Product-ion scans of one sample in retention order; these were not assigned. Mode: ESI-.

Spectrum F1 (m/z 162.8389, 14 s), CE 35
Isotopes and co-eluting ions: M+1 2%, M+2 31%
    50.057 ... 2
    137.172 ... 2
    145.890 ... 4
    157.955 ... 2
    162.838 ... 100

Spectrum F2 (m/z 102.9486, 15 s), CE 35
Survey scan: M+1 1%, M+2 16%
    59.879 ... 99
    63.070 ... 82
    64.230 ... 93
    79.128 ... 98
    83.161 ... 93
    87.060 ... 90
    89.668 ... 100
    92.310 ... 96

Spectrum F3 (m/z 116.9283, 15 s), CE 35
    73.029 ... 3
    99.925 ... 100
    116.928 ... 94

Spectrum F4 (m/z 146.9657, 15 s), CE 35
    61.940 ... 3
    61.988 ... 100
    76.924 ... 3
    87.925 ... 3
    100.058 ... 3
    102.948 ... 16
    112.858 ... 2
    132.893 ... 3
    146.965 ... 4

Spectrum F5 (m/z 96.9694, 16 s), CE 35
    78.959 ... 64
    79.957 ... 100

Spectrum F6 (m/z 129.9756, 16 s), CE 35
    61.467 ... 10
    61.988 ... 100
    68.724 ... 7
    80.390 ... 9
    87.267 ... 8
    88.040 ... 23
    89.645 ... 8
    92.829 ... 8
    97.253 ... 7
    104.519 ... 8
    115.527 ... 8

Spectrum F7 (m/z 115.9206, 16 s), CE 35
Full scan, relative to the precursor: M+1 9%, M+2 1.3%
    54.851 ... 19
    54.877 ... 15
    61.429 ... 17
    61.663 ... 14
    61.848 ... 14
    63.660 ... 15
    85.622 ... 16
    85.652 ... 16
    98.024 ... 26
    99.925 ... 100
    115.920 ... 60

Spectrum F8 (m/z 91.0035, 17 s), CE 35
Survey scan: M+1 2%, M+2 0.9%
    62.898 ... 100
    70.084 ... 88
    76.882 ... 92

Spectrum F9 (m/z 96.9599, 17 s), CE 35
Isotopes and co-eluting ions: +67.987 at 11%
    78.958 ... 24
    79.957 ... 37
    96.960 ... 100

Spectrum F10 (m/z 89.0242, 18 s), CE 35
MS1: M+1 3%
    77.692 ... 2
    89.024 ... 100

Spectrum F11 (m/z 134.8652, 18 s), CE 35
    89.024 ... 4
    92.025 ... 6
    101.127 ... 2
    132.126 ... 2
    134.865 ... 100

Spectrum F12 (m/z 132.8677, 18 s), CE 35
    54.902 ... 2
    78.958 ... 2
    96.969 ... 4
    100.925 ... 2
    100.933 ... 3
    115.920 ... 5
    132.867 ... 100

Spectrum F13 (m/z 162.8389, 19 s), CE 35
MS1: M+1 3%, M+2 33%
    98.032 ... 2
    118.992 ... 2
    145.890 ... 3
    162.838 ... 100

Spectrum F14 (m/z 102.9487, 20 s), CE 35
    65.121 ... 81
    84.031 ... 100
    93.626 ... 84

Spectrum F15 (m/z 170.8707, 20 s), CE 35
    50.003 ... 2
    67.033 ... 2
    93.939 ... 2
    101.991 ... 2
    102.956 ... 6
    125.872 ... 5
    126.880 ... 100
    149.127 ... 2

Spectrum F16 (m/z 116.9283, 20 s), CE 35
    73.029 ... 3
    99.925 ... 100
    116.928 ... 93

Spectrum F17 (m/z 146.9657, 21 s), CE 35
    61.988 ... 100
    65.891 ... 3
    102.948 ... 16
    146.965 ... 6

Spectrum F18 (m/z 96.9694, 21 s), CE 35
    78.959 ... 66
    79.957 ... 100

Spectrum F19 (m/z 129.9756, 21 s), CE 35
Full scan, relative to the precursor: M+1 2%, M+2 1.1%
    50.936 ... 9
    61.988 ... 100
    65.029 ... 8
    88.040 ... 25

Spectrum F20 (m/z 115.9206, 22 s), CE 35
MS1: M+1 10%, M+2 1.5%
    50.986 ... 14
    61.061 ... 13
    99.925 ... 100
    115.920 ... 77

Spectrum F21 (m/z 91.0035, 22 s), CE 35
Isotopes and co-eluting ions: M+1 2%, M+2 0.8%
    62.285 ... 85
    69.653 ... 91
    71.710 ... 100
    82.021 ... 83

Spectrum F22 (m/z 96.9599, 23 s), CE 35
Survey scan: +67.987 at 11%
    78.958 ... 24
    79.957 ... 35
    96.960 ... 100

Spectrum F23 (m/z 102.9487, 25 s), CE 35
    52.859 ... 82
    54.236 ... 88
    62.136 ... 100
    72.123 ... 92

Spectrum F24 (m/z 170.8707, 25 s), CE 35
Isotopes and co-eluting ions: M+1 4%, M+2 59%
    78.959 ... 4
    102.956 ... 10
    125.160 ... 2
    125.872 ... 5
    126.880 ... 100
    130.859 ... 2
    148.813 ... 2
    148.822 ... 3

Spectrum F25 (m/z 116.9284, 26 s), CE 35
    73.029 ... 3
    99.925 ... 100
    116.928 ... 91

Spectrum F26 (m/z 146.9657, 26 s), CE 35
    50.043 ... 2
    57.086 ... 2
    61.988 ... 100
    75.001 ... 3
    89.024 ... 3
    89.087 ... 2
    100.932 ... 2
    102.948 ... 9
    146.965 ... 3

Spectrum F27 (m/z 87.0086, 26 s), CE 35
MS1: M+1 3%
    87.008 ... 100

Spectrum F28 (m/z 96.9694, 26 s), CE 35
    78.959 ... 58
    79.957 ... 100

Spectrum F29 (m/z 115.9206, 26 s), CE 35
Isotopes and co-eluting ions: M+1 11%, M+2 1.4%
    88.065 ... 16
    98.023 ... 20
    99.925 ... 100
    115.920 ... 92

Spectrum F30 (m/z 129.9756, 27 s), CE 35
    53.640 ... 8
    59.349 ... 9
    60.194 ... 7
    61.988 ... 100
    85.897 ... 8
    88.040 ... 30
    95.152 ... 8
    110.795 ... 9
    117.302 ... 9
    125.569 ... 7

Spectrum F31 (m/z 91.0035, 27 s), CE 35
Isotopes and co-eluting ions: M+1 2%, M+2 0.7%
    53.916 ... 82
    55.317 ... 79
    72.181 ... 84
    80.490 ... 100

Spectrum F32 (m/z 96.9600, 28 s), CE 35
    78.958 ... 24
    79.957 ... 35
    96.960 ... 100

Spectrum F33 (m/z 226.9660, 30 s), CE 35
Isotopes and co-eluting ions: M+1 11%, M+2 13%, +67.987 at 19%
    70.998 ... 4
    78.958 ... 3
    86.993 ... 14
    91.912 ... 1
    96.959 ... 2
    102.988 ... 30
    114.988 ... 11
    130.983 ... 100
    136.931 ... 2
    152.917 ... 11
    158.978 ... 69
    164.926 ... 2
    180.912 ... 12

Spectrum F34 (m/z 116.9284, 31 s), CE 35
    73.029 ... 5
    99.008 ... 1
    99.925 ... 93
    100.925 ... 3
    116.928 ... 100

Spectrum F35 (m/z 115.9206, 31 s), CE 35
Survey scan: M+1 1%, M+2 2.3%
    98.024 ... 6
    99.925 ... 100
    102.907 ... 3
    115.920 ... 99

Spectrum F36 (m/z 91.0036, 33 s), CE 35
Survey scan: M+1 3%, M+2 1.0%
    52.726 ... 93
    57.462 ... 100
    57.746 ... 83
    72.617 ... 82
    73.587 ... 89
    76.321 ... 90
    87.340 ... 94

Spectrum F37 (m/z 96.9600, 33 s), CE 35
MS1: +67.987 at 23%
    53.148 ... 2
    65.158 ... 2
    69.770 ... 3
    78.958 ... 25
    79.957 ... 31
    96.960 ... 100

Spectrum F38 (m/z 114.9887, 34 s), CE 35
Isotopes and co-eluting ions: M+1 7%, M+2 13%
    50.081 ... 98
    53.370 ... 84
    54.784 ... 97
    69.688 ... 97
    78.064 ... 89
    85.700 ... 100
    94.405 ... 100
    102.119 ... 98
    106.467 ... 90

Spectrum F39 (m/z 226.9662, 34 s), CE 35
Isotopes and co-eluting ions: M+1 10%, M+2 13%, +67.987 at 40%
    75.008 ... 3
    86.993 ... 1
    102.988 ... 41
    130.983 ... 100
    158.978 ... 63

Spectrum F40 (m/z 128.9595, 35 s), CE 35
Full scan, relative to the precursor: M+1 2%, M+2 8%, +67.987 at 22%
    59.346 ... 93
    64.220 ... 79
    66.758 ... 86
    75.688 ... 88
    101.710 ... 100
    104.145 ... 84
    120.784 ... 94
    128.958 ... 88

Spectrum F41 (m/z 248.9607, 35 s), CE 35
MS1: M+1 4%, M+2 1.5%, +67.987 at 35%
    96.960 ... 3
    112.985 ... 100
    173.471 ... 2

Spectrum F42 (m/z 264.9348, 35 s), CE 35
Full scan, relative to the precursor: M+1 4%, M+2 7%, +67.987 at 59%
    112.985 ... 100

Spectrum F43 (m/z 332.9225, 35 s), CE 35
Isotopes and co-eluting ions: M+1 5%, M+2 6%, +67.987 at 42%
    112.985 ... 100
    180.972 ... 3

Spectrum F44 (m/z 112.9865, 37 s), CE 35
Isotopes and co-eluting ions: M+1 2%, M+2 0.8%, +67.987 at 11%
    51.240 ... 7
    56.635 ... 6
    58.416 ... 7
    69.864 ... 7
    72.176 ... 5
    72.648 ... 6
    76.368 ... 6
    77.182 ... 6
    84.990 ... 100
    88.213 ... 6
    97.618 ... 6
    112.985 ... 53

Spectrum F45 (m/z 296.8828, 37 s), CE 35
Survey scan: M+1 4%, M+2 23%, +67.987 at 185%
    128.959 ... 100
    145.097 ... 4
    173.467 ... 4
    213.084 ... 1

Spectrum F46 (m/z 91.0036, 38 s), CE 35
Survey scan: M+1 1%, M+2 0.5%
    50.032 ... 100
    63.095 ... 86
    63.902 ... 81
    72.102 ... 88

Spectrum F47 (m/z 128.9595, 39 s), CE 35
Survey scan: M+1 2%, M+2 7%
    76.911 ... 74
    86.988 ... 81
    86.990 ... 100
    99.019 ... 71
    108.990 ... 80

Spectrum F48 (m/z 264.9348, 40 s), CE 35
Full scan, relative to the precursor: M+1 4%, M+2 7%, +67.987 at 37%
    79.957 ... 11
    112.985 ... 6
    124.007 ... 100

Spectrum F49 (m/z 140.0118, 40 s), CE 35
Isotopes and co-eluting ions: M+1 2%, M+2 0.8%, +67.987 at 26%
    78.958 ... 100
    140.011 ... 3

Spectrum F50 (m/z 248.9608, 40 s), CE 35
    79.957 ... 10
    124.007 ... 100

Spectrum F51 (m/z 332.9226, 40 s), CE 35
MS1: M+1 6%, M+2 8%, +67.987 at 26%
    74.024 ... 2
    78.959 ... 10
    79.957 ... 9
    104.035 ... 16
    105.038 ... 2
    112.985 ... 8
    118.050 ... 1
    124.007 ... 100
    125.010 ... 3
    126.002 ... 1
    140.011 ... 2
    145.061 ... 1
    154.011 ... 2
    154.062 ... 4
    289.943 ... 2

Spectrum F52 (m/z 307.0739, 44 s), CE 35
    79.957 ... 6
    102.055 ... 2
    115.020 ... 2
    124.007 ... 71
    128.035 ... 2
    130.017 ... 2
    131.013 ... 31
    132.029 ... 3
    145.061 ... 1
    146.045 ... 6
    174.023 ... 1
    175.020 ... 100
    193.030 ... 1
    218.030 ... 1
    219.027 ... 5
    245.023 ... 9
    263.033 ... 10
    289.029 ... 60

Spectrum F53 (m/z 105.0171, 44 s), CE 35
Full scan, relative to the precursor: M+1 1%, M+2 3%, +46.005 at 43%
    58.162 ... 70
    63.014 ... 59
    70.593 ... 74
    77.712 ... 67
    87.463 ... 66
    89.799 ... 66
    99.928 ... 69
    105.016 ... 100

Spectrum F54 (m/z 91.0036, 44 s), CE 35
    50.065 ... 100
    61.044 ... 92
    65.059 ... 86
    69.893 ... 87

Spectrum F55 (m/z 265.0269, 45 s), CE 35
    79.957 ... 6
    87.006 ... 4
    88.040 ... 1
    103.001 ... 1
    124.007 ... 76
    131.013 ... 20
    132.030 ... 3
    133.017 ... 19
    159.077 ... 2
    175.020 ... 1
    201.016 ... 2
    203.053 ... 3
    218.030 ... 2
    219.027 ... 100
    221.031 ... 8
    247.026 ... 3

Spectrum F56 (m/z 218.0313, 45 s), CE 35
    86.010 ... 3
    87.006 ... 5
    131.013 ... 1
    170.024 ... 1
    172.031 ... 1
    200.020 ... 2
    200.034 ... 2
    218.030 ... 100

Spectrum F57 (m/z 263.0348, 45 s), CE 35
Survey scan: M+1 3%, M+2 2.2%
    131.013 ... 100
    217.034 ... 4
    219.027 ... 21
    245.023 ... 9
    263.033 ... 17

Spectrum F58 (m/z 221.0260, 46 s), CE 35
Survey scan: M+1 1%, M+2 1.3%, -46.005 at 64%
    131.013 ... 2
    175.020 ... 100
    193.030 ... 1
    203.014 ... 3
    203.036 ... 1

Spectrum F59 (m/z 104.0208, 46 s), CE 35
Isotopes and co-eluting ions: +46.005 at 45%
    52.010 ... 3
    74.024 ... 100
    101.869 ... 3

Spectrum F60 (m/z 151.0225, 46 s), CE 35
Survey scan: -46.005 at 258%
    104.020 ... 1
    105.017 ... 100
    131.013 ... 1

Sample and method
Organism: Homo sapiens
Acquired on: Thermo Fusion Tribrid Orbitrap
Run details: material: colon biopsy; treatment: before FMT-AID; clinical group: ulcerative colitis; factor: Pre-FMT; chromatography: Reversed phase; ACQUITY UPLC CSH C18 (100 x 1 mm, 1.7 um); sample source: Biopsy
Title: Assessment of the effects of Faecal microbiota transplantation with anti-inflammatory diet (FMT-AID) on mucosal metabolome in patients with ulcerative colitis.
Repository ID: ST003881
